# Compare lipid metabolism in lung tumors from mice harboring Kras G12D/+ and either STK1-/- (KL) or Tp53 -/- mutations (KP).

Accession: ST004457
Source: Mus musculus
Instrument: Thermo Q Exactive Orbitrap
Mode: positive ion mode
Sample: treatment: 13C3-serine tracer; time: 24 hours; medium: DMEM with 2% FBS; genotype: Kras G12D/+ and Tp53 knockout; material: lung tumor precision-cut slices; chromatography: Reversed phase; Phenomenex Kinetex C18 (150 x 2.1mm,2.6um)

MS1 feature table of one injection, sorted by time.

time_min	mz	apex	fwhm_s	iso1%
15.80	847.678	5.1e5	20	-
15.81	1733.464	1.7e6	14	-
15.81	1451.995	5.4e6	9	88
15.81	599.503	5.0e6	12	48
15.81	997.805	4.5e6	15	-
15.81	601.519	3.8e6	10	46
15.81	1473.976	2.5e6	10	-
15.81	855.744	1.2e6	13	-
15.81	957.808	5.6e5	9	-
15.81	1735.471	5.1e5	11	66
15.82	1471.028	3.2e6	9	34
15.82	708.613	2.5e6	7	-
15.82	1727.507	1.7e6	12	123
15.82	948.773	1.1e6	16	34
15.82	1778.526	6.4e5	14	-
15.82	1706.516	5.7e5	19	-
15.83	1732.461	1.5e6	13	-
15.83	916.795	1.1e6	10	59
15.83	944.825	8.2e5	10	-
15.83	852.756	6.6e5	10	-
15.83	1783.480	6.4e5	17	80
15.83	813.699	5.8e5	5	-
15.83	896.707	5.8e5	18	-
15.84	1708.462	9.6e5	27	-
15.84	1734.469	9.5e5	17	-
15.85	709.617	1.2e6	8	26
15.85	956.807	7.7e5	12	-
15.85	670.597	6.2e5	4	-
15.85	937.770	5.2e5	24	-
15.86	851.752	8.0e5	10	-
15.86	578.522	7.9e5	30	-
15.86	891.743	6.5e5	6	-
15.86	810.718	5.7e5	8	-
15.86	1777.522	5.4e5	12	-
15.87	876.782	3.2e6	15	-
15.87	868.760	1.9e6	7	73
15.88	890.742	6.8e5	7	-
15.89	936.765	5.1e5	7	-
15.90	952.796	1.2e6	20	82
15.90	930.753	7.4e5	9	-
